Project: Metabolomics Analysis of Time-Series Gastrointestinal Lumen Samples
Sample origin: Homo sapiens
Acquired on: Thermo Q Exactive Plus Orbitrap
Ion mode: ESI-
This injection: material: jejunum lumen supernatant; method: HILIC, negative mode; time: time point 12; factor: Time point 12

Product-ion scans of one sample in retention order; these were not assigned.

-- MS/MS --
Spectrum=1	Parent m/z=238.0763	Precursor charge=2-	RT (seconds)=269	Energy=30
mass/charge|Rel. Int.
238.076|100
96.958|78
379.193|18
195.051|5
198.307|4
198.326|2

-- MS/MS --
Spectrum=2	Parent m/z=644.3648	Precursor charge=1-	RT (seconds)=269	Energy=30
mass/charge|Rel. Int.
195.051|100
180.027|5

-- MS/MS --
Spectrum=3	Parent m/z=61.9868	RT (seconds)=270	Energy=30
mass/charge|Rel. Int.
61.987|100

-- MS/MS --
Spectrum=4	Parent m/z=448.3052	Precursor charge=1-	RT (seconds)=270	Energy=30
mass/charge|Rel. Int.
448.305|100
74.023|44
402.300|3
404.319|1
112.073|1

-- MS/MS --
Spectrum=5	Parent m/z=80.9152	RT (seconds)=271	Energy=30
mass/charge|Rel. Int.
80.915|100

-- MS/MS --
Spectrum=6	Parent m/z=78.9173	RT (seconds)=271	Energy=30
mass/charge|Rel. Int.
78.917|100

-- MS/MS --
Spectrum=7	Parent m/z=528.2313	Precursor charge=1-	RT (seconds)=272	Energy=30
mass/charge|Rel. Int.
78.917|100
448.306|5

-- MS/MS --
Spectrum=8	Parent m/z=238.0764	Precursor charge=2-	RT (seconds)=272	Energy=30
mass/charge|Rel. Int.
238.076|100
96.958|76
379.195|19
195.051|4
345.522|3
59.518|2
345.901|2
55.129|2
101.110|2
158.612|2
73.701|2
63.679|2
60.724|2
82.455|2

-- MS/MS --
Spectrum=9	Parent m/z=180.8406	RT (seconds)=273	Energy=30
mass/charge|Rel. Int.
180.841|100
78.917|10
99.924|8
80.915|3
71.012|1
101.023|1
59.012|1
154.119|1
96.987|1
110.054|1
74.957|1
135.043|1

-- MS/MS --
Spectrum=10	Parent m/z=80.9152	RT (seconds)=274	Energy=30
mass/charge|Rel. Int.
80.915|100

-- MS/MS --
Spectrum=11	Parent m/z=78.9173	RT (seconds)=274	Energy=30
mass/charge|Rel. Int.
78.917|100

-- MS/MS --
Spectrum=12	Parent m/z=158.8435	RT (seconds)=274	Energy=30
mass/charge|Rel. Int.
78.917|100
158.843|21

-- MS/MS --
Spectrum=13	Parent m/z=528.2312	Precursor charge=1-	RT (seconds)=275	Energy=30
mass/charge|Rel. Int.
78.917|100
448.306|5
80.915|3

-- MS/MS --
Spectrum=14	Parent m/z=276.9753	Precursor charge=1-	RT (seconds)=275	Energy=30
mass/charge|Rel. Int.
195.051|100
80.915|21
180.027|4
199.992|4
195.071|3

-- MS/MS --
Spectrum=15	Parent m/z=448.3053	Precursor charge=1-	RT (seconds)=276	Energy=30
mass/charge|Rel. Int.
448.305|100
74.023|43
402.299|2
404.316|2
112.073|1

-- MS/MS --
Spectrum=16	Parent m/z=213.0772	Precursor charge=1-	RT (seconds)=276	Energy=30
mass/charge|Rel. Int.
213.077|100
64.969|12
149.115|10
147.099|5
63.961|4
142.003|1
136.042|1
157.015|1
93.052|1

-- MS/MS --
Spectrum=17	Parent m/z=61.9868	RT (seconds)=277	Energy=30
mass/charge|Rel. Int.
61.987|100
57.059|1

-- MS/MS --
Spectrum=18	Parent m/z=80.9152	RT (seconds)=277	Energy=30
mass/charge|Rel. Int.
80.915|100

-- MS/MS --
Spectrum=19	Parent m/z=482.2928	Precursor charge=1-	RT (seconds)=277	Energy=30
mass/charge|Rel. Int.
482.293|100
53.587|4
53.591|1
120.570|1

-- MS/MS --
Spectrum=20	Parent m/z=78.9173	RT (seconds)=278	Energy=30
mass/charge|Rel. Int.
78.917|100

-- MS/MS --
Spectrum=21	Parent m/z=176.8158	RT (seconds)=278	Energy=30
mass/charge|Rel. Int.
176.816|100
78.917|13
161.878|1

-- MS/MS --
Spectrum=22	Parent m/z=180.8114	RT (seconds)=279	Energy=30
mass/charge|Rel. Int.
180.811|100
80.915|12
71.012|2
163.038|1
59.012|1
101.023|1
78.917|1
89.023|1
110.890|1

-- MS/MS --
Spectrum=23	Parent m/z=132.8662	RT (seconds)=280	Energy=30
mass/charge|Rel. Int.
132.866|100
115.002|2
63.004|2
74.839|2
80.632|2
51.742|2
63.327|2
76.862|2

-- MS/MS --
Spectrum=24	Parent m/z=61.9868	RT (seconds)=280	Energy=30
mass/charge|Rel. Int.
61.987|100

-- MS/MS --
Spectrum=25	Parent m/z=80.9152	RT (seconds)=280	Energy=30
mass/charge|Rel. Int.
80.915|100
76.040|1

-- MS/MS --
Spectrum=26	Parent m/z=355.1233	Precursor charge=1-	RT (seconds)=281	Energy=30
mass/charge|Rel. Int.
277.092|100
131.034|16
287.178|11
75.901|9

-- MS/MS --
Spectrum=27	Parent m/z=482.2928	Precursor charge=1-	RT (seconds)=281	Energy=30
mass/charge|Rel. Int.
482.293|100
53.587|3
120.570|1
446.295|1

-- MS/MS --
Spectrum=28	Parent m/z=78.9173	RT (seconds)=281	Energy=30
mass/charge|Rel. Int.
78.917|100
57.959|1

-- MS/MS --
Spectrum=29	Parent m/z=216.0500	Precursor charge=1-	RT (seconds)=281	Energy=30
mass/charge|Rel. Int.
216.050|100
134.864|6
195.072|1
177.901|1
89.876|1
192.132|1
152.949|1
119.942|1
131.882|1
139.131|1

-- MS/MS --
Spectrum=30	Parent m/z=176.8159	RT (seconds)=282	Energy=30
mass/charge|Rel. Int.
176.816|100
78.917|11
136.058|1

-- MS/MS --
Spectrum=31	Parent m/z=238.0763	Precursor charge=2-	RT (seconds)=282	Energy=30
mass/charge|Rel. Int.
238.076|100
96.958|74
379.193|21
197.667|7
380.195|3

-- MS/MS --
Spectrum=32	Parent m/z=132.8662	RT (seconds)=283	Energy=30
mass/charge|Rel. Int.
132.866|100
54.913|1
115.002|1
84.038|1
123.015|1
70.936|1
58.968|1

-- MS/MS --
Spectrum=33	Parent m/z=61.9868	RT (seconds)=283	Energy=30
mass/charge|Rel. Int.
61.987|100

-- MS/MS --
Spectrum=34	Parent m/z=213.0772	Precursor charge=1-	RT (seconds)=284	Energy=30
mass/charge|Rel. Int.
213.077|100
64.969|10
149.115|8
147.100|4
63.961|4
197.990|2
93.052|1
142.003|1
141.000|1
132.866|1
179.039|1
136.042|1

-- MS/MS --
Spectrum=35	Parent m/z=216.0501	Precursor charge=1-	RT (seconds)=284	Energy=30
mass/charge|Rel. Int.
216.050|100
134.863|2
177.903|1
151.143|1

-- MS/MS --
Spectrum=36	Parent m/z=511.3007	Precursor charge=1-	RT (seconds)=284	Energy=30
mass/charge|Rel. Int.
61.987|100
448.308|7
304.200|2

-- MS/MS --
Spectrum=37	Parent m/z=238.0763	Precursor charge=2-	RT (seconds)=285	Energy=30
mass/charge|Rel. Int.
238.077|100
96.958|66
379.191|20
200.841|11
153.751|6
215.982|6
80.218|6
57.500|6
79.510|6
102.756|5

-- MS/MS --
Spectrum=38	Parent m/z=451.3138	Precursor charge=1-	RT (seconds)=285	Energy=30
mass/charge|Rel. Int.
451.314|100
74.023|26
76.027|13
197.147|6
75.027|5
389.317|1
387.308|1
416.090|1
132.068|1
403.227|1

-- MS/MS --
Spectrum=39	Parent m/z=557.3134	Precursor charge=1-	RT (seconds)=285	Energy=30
mass/charge|Rel. Int.
557.313|100
449.325|51
258.030|2
61.923|2

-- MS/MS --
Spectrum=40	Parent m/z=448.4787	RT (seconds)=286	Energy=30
mass/charge|Rel. Int.
74.023|100
386.305|8
112.073|2

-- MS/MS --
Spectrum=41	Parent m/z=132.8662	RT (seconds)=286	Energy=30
mass/charge|Rel. Int.
132.866|100
72.053|4
73.949|3
56.238|3
82.365|3
68.665|3
56.158|3
125.804|3

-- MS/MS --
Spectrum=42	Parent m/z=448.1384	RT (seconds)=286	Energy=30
mass/charge|Rel. Int.
74.023|100
386.305|7
112.073|2

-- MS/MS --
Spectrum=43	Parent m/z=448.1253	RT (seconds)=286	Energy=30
mass/charge|Rel. Int.
74.023|100
386.305|7
112.073|2

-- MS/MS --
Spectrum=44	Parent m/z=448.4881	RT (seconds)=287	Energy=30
mass/charge|Rel. Int.
74.023|100
386.305|7
112.073|3

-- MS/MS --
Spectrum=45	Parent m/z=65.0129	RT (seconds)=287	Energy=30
mass/charge|Rel. Int.
65.013|100
52.233|1

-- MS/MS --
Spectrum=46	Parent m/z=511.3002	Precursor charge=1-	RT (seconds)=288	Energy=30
mass/charge|Rel. Int.
61.987|100
448.304|3
304.221|2

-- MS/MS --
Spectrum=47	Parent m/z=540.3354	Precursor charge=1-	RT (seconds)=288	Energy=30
mass/charge|Rel. Int.
540.334|100
60.037|2
82.946|1
171.084|1
335.657|1

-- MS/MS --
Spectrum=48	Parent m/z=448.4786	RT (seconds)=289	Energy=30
mass/charge|Rel. Int.
74.023|100
386.305|7
112.073|3

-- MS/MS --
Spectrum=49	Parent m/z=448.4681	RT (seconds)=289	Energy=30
mass/charge|Rel. Int.
74.023|100
386.305|8
112.073|3

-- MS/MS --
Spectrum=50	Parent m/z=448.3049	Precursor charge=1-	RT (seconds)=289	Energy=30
mass/charge|Rel. Int.
448.305|100
74.023|50
386.305|4
112.073|1

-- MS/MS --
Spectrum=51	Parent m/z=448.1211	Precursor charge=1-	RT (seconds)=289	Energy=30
mass/charge|Rel. Int.
74.023|100
386.305|7
112.073|3

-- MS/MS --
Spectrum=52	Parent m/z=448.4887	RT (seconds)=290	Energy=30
mass/charge|Rel. Int.
74.023|100
386.305|7
112.073|2

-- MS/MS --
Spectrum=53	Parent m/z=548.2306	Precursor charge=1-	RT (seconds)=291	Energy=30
mass/charge|Rel. Int.
548.230|100
115.919|43
156.922|29
99.924|23
197.178|23
116.927|17
304.222|9
100.932|7
484.210|7
304.183|6
467.337|5
72.991|4

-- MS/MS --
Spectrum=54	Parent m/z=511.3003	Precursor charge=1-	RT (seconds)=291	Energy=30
mass/charge|Rel. Int.
61.987|100
448.307|4
161.141|2
50.064|2

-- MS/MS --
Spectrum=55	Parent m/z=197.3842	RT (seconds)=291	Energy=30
mass/charge|Rel. Int.
113.054|100
153.387|92
146.221|90
81.985|90
96.301|87
187.757|79

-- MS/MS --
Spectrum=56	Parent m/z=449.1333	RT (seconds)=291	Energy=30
mass/charge|Rel. Int.
74.023|100
75.026|9
387.308|7

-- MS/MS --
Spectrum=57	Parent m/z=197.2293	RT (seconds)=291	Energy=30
mass/charge|Rel. Int.
142.788|100
115.240|99
114.489|89
78.000|86
73.955|84

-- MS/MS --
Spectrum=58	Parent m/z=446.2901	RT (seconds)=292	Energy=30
mass/charge|Rel. Int.
446.290|100
74.023|55
67.029|1

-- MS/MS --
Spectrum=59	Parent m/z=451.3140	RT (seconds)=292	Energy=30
mass/charge|Rel. Int.
451.314|100
74.023|26
76.027|6
75.026|5
197.765|2
389.316|1

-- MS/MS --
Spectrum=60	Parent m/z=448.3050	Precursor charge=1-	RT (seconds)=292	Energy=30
mass/charge|Rel. Int.
448.305|100
74.023|31
386.305|2
112.073|1
197.808|1
404.317|1

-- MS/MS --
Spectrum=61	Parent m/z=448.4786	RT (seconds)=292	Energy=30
mass/charge|Rel. Int.
74.023|100
386.305|6
112.073|2
404.316|2

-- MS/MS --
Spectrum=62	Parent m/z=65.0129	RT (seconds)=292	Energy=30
mass/charge|Rel. Int.
65.013|100
64.005|2

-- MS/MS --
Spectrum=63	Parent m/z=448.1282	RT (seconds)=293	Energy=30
mass/charge|Rel. Int.
74.023|100
386.305|6
112.073|3
404.316|3

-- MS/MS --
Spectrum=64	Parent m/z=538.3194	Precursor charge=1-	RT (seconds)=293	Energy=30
mass/charge|Rel. Int.
538.319|100
260.323|1
91.054|1
90.915|1
184.067|1

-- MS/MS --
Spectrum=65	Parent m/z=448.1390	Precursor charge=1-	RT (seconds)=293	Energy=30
mass/charge|Rel. Int.
74.023|100
404.315|4
386.304|4
112.073|2

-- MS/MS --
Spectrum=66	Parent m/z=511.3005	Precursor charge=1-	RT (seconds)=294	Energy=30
mass/charge|Rel. Int.
61.987|100
448.304|14
304.210|2
74.023|2

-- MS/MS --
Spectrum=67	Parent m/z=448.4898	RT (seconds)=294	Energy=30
mass/charge|Rel. Int.
74.023|100
404.315|6
386.303|3
112.073|3
197.201|2
402.298|2

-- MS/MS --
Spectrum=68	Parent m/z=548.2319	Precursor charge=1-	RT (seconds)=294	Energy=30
mass/charge|Rel. Int.
548.229|100
115.919|29
530.216|26
156.922|24
99.924|21
116.927|14
100.932|12
72.991|5
100.903|5
500.212|5
512.215|4
484.214|4
92.962|3
258.038|3
527.458|3

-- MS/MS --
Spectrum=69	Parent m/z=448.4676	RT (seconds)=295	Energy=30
mass/charge|Rel. Int.
74.023|100
404.316|8
112.073|4
402.300|3
386.302|2

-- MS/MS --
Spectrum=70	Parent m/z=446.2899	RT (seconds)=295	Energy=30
mass/charge|Rel. Int.
446.290|100
74.023|49
197.811|4

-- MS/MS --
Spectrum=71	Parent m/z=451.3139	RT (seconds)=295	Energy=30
mass/charge|Rel. Int.
451.314|100
74.023|22
76.027|5
75.026|4
407.325|2
405.315|1

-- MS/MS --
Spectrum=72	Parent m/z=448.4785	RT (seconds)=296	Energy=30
mass/charge|Rel. Int.
74.023|100
404.315|7
402.300|3
112.073|2

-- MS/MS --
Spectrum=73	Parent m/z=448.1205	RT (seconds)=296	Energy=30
mass/charge|Rel. Int.
74.023|100
404.316|8
112.073|4
402.298|3

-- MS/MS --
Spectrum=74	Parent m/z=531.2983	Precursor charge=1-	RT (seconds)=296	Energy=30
mass/charge|Rel. Int.
531.298|100
59.033|3
80.915|2
463.030|1
351.305|1
174.048|1
